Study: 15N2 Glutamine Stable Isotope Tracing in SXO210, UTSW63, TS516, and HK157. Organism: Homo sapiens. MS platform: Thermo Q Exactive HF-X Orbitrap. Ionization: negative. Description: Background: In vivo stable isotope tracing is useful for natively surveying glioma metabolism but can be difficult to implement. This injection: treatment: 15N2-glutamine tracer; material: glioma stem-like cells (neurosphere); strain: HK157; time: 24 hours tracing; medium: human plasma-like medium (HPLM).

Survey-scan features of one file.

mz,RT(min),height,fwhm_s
296.921,10.48,5.5e4,5
270.839,10.48,5.1e4,5
278.911,10.48,4.6e4,6
450.726,10.48,4.1e4,5
446.837,10.48,3.7e4,7
200.945,10.50,4.1e5,11
216.919,10.50,2.9e5,11
298.922,10.50,1.4e5,13
254.911,10.50,1.2e5,5
348.902,10.50,9.2e4,7
374.824,10.50,6.8e4,8
210.007,10.50,6.2e4,10
294.993,10.50,5.6e4,7
380.822,10.50,5.4e4,5
154.918,10.50,5.3e4,6
300.892,10.50,4.9e4,6
308.047,10.50,4.2e4,7
378.870,10.50,3.4e4,7
113.035,10.50,3.4e4,16
315.041,10.52,5.8e5,13
261.072,10.52,4.2e5,10
343.994,10.52,3.9e5,12
361.007,10.52,1.5e5,14
282.948,10.52,1.0e5,12
187.026,10.52,9.2e4,18
240.937,10.52,6.0e4,11
236.988,10.52,6.0e4,9
330.863,10.52,5.2e4,13
254.991,10.52,5.0e4,5
297.153,10.52,3.5e4,30
138.970,10.54,3.8e5,7
191.019,10.54,3.3e5,18
265.148,10.54,1.7e5,97
137.940,10.54,1.4e5,68
289.067,10.54,1.2e5,5
160.015,10.54,1.0e5,26
350.860,10.54,5.4e4,8
333.971,10.54,5.3e4,12
213.989,10.54,5.2e4,14
208.934,10.57,6.0e5,7
96.969,10.57,4.6e5,9
234.921,10.57,4.9e4,26
215.032,10.59,7.7e5,6
179.014,10.59,4.2e5,56
232.924,10.59,3.5e5,7
235.953,10.59,1.5e5,76
288.909,10.61,5.8e4,43
168.993,10.63,1.2e5,11
141.020,10.63,6.4e4,13
280.957,10.63,4.7e4,91
212.018,10.63,3.7e4,12
176.983,10.63,3.7e4,136
96.969,10.65,4.6e5,7
153.981,10.65,4.1e5,9
210.931,10.65,2.4e5,55
173.957,10.65,2.3e5,240
204.970,10.65,1.5e5,131
233.924,10.65,7.5e4,73
209.934,10.65,5.7e4,45
156.944,10.65,4.3e4,42
116.928,10.67,5.1e5,5
362.906,10.67,4.6e4,69
185.010,10.69,6.6e5,19
310.902,10.69,7.2e4,32
172.999,10.69,4.0e4,75
223.037,10.71,5.2e5,180
217.029,10.71,2.7e5,91
174.954,10.71,1.7e5,96
224.849,10.73,5.9e4,14
98.967,10.73,4.4e4,68
174.962,10.73,4.3e4,96
178.934,10.73,3.6e4,107
340.924,10.75,1.2e5,138
302.947,10.75,1.1e5,137
259.920,10.75,3.8e4,115
154.947,10.77,6.8e5,20
96.969,10.77,5.4e5,155
99.006,10.77,5.0e5,11
115.999,10.77,2.5e5,56
113.024,10.77,1.8e5,142
368.919,10.77,5.7e4,88
384.985,10.79,6.8e4,20
385.113,10.79,6.0e4,47
402.994,10.81,4.6e4,15
230.045,10.81,4.5e4,61
286.912,10.83,1.4e5,53
313.931,10.83,7.2e4,42
504.943,10.83,6.1e4,12
168.994,10.83,5.3e4,42
433.015,10.83,4.0e4,41
109.040,10.83,3.8e4,77
482.961,10.85,2.7e5,14
483.958,10.85,2.2e5,13
220.887,10.85,1.0e5,129
169.031,10.85,8.4e4,43
505.939,10.85,5.4e4,14
384.834,10.85,5.3e4,63
140.986,10.85,4.9e4,14
564.951,10.85,3.8e4,14
241.217,10.85,3.6e4,88
127.001,10.85,3.4e4,137
208.934,10.87,5.7e5,72
403.992,10.87,5.5e4,13
172.915,10.87,4.0e4,100
248.057,10.87,3.7e4,59
542.899,10.87,3.7e4,12
281.972,10.87,3.7e4,12
156.991,10.89,7.4e5,21
232.979,10.89,2.4e5,98
128.010,10.89,1.7e5,245
224.849,10.89,6.0e4,23
180.005,10.89,4.2e4,40
172.953,10.89,3.7e4,32
237.091,10.89,3.5e4,94
484.954,10.91,6.3e4,16
378.879,10.91,3.9e4,137
374.920,10.91,3.6e4,28
87.045,10.93,6.1e5,46
262.955,10.93,2.3e5,163
384.960,10.93,7.1e4,23
339.927,10.93,4.6e4,138
440.883,10.93,4.5e4,70
119.011,10.95,4.2e4,45
116.972,10.97,1.8e5,241
80.012,10.97,4.1e4,6
278.928,10.99,7.4e4,163
138.985,10.99,5.0e4,6
481.977,10.99,4.8e4,15
482.974,10.99,4.0e4,18
154.965,11.01,1.8e5,9
344.958,11.01,1.0e5,163
154.947,11.02,5.8e5,39
111.009,11.02,2.0e5,12
85.029,11.04,8.4e4,29
384.893,11.04,5.2e4,83
189.040,11.04,4.7e4,8
386.033,11.04,4.5e4,8
418.901,11.04,3.6e4,50
302.890,11.06,7.5e4,135
242.051,11.06,5.7e4,43
141.048,11.06,4.4e4,32
187.097,11.06,3.5e4,199
278.986,11.06,3.4e4,97
157.062,11.08,3.7e4,49
87.020,11.08,3.7e4,35
148.015,11.08,3.3e4,62
142.020,11.10,1.3e5,242
384.959,11.10,6.5e4,11
327.181,11.10,5.7e4,82
294.993,11.10,4.4e4,15
298.931,11.10,4.1e4,116
286.916,11.12,7.9e4,62
95.025,11.12,5.2e4,34
94.964,11.12,3.5e4,59
240.870,11.14,4.3e5,5
168.985,11.14,7.3e4,13
238.870,11.16,7.7e5,5
422.087,11.16,4.9e4,11
202.037,11.18,3.4e4,130
466.896,11.18,3.3e4,53
160.892,11.20,2.2e5,11
241.870,11.20,5.3e4,14
235.871,11.20,4.4e4,8
239.871,11.22,5.8e5,11
242.872,11.22,5.8e5,11
236.870,11.22,5.2e5,11
159.894,11.22,2.4e5,9
156.894,11.22,2.4e5,11
318.848,11.22,1.7e5,9
164.895,11.22,1.7e5,8
158.893,11.22,1.5e5,11
316.847,11.22,1.5e5,9
315.848,11.22,1.4e5,8
161.894,11.22,1.3e5,11
312.849,11.22,1.0e5,11
314.847,11.22,8.6e4,9
320.850,11.22,7.1e4,9
317.848,11.22,6.9e4,8
227.021,11.22,3.7e4,27
162.893,11.24,3.5e5,11
96.977,11.24,5.3e4,12
119.059,11.24,4.0e4,23
135.045,11.24,3.5e4,18
224.847,11.26,6.4e4,14
384.985,11.26,4.7e4,22
358.946,11.28,3.4e4,63
185.010,11.30,5.3e5,185
237.124,11.30,3.4e4,89
286.973,11.34,7.1e4,132
74.033,11.34,4.4e4,64
126.019,11.34,3.8e4,231
236.918,11.36,9.5e4,137
400.924,11.36,5.1e4,52
94.998,11.36,3.3e4,48
172.916,11.38,3.4e4,59
220.944,11.40,2.2e5,138
456.857,11.40,5.4e4,19
80.012,11.40,3.7e4,59
156.991,11.42,7.5e5,15
318.921,11.42,8.3e4,117
